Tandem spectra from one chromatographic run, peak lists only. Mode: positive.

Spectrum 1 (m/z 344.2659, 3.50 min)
(86.1010 : 100)
(185.1688 : 60)
(229.1593 : 58)
(72.0859 : 20)
(70.0701 : 18)
(110.0759 : 14)
(216.1780 : 14)
(120.0856 : 14)
(230.1614 : 10)
(231.1748 : 10)
(186.1730 : 7)
(183.1538 : 7)
(132.1058 : 7)
(130.0903 : 6)
(187.1482 : 6)
(204.0658 : 6)
(298.0760 : 6)
(211.1475 : 5)

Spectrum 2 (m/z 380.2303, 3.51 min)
(187.1482 : 100)
(86.1018 : 33)
(142.1268 : 22)
(120.0845 : 15)
(166.0898 : 15)
(188.1493 : 12)
(143.1226 : 10)
(110.0761 : 8)
(101.0757 : 8)
(267.1385 : 6)
(215.1444 : 5)
(159.0964 : 5)
(74.0658 : 5)

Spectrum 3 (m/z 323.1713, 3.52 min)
(164.0748 : 100)
(136.0800 : 46)
(124.0804 : 25)
(182.0845 : 22)
(165.0794 : 9)
(137.0832 : 5)

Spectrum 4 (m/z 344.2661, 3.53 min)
(86.1015 : 100)
(185.1688 : 59)
(72.0864 : 32)
(245.1891 : 21)
(213.1629 : 10)
(132.1052 : 9)
(231.1739 : 6)
(186.1724 : 6)
(70.0706 : 5)
(87.1050 : 4)

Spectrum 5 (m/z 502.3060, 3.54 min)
(236.1317 : 100)
(279.1371 : 30)
(306.2197 : 21)
(235.1474 : 21)
(307.2061 : 18)
(137.0635 : 17)
(237.1341 : 17)
(86.1011 : 13)
(324.2304 : 13)
(120.0849 : 12)
(485.2686 : 11)
(423.3254 : 8)
(253.1593 : 8)
(250.1454 : 7)
(199.1837 : 6)
(245.1540 : 6)
(206.1210 : 6)
(179.0742 : 6)

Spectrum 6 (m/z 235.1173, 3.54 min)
(191.0851 : 100)
(147.0961 : 52)
(173.0746 : 39)
(217.1004 : 37)
(118.0696 : 23)
(189.1077 : 17)
(145.0799 : 15)
(161.1104 : 15)
(218.1038 : 8)
(161.0782 : 6)
(120.0849 : 6)
(146.0885 : 6)
(192.0876 : 5)
(174.0804 : 5)

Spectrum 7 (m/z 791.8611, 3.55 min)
(350.1384 : 100)
(332.1273 : 81)
(245.1319 : 78)
(273.1263 : 63)
(221.0958 : 61)
(700.3370 : 46)
(136.0798 : 45)
(485.2117 : 44)
(249.0897 : 43)
(615.3262 : 40)
(683.3131 : 39)
(502.1945 : 34)
(431.1969 : 34)
(201.1268 : 32)
(216.1373 : 30)
(87.0603 : 30)
(120.0856 : 27)
(351.1415 : 27)

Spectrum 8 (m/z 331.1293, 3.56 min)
(149.0639 : 100)
(123.0484 : 38)
(161.0631 : 35)
(152.0744 : 19)
(295.0989 : 11)
(150.0665 : 9)
(165.0597 : 7)
(280.0743 : 6)
(121.0696 : 6)
(170.0851 : 6)
(162.0682 : 6)
(120.0848 : 5)
(137.0639 : 4)

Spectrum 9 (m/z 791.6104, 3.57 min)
(350.1368 : 100)
(332.1263 : 97)
(245.1321 : 90)
(221.0953 : 61)
(273.1272 : 59)
(683.3148 : 53)
(201.1279 : 53)
(249.0904 : 51)
(700.3361 : 46)
(485.2135 : 42)
(173.1316 : 42)
(136.0802 : 39)
(502.1956 : 39)
(400.1948 : 34)
(615.3185 : 31)
(216.1376 : 29)
(87.0596 : 28)
(431.1900 : 27)

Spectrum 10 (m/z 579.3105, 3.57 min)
(217.1404 : 100)
(215.1423 : 66)
(172.1193 : 53)
(86.1026 : 50)
(120.0854 : 47)
(145.1013 : 47)
(245.1351 : 46)
(263.1439 : 43)
(136.0801 : 42)
(104.0570 : 37)
(173.0972 : 35)
(166.0915 : 31)
(201.1261 : 30)
(243.1376 : 28)
(187.1112 : 28)
(132.1062 : 27)
(110.0758 : 26)
(159.0960 : 26)

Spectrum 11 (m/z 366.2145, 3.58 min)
(120.0851 : 100)
(207.1161 : 80)
(162.0957 : 21)
(144.0854 : 12)
(110.0759 : 11)
(86.1014 : 11)
(173.1322 : 11)
(121.0881 : 11)
(210.0820 : 11)
(149.0649 : 9)
(136.0799 : 7)
(192.0707 : 7)
(103.0584 : 6)
(164.0744 : 6)
(159.0953 : 6)
(147.1176 : 5)
(208.1201 : 5)
(146.0636 : 5)

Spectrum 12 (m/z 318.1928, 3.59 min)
(159.0955 : 100)
(132.0848 : 32)
(144.0845 : 27)
(170.0635 : 15)
(130.0692 : 14)
(160.0981 : 9)
(142.0690 : 7)
(301.1580 : 5)

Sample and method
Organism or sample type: Mus musculus
MS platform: impact
Study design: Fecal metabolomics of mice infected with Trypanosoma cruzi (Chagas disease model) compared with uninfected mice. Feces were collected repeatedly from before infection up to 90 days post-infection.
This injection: time: day 28 post-infection; extract: 50% methanol; infection phase: post; latitude and longitude as deposited: 32.84 N, 117.26 W; method: LC-MS C18 positive ESI, maXis Impact; material: feces; health: Chagas disease (infected); treatment: Trypanosoma cruzi infection (CL+Luc)
Tags: Chagas, fecal, Trypanosoma cruzi
MassIVE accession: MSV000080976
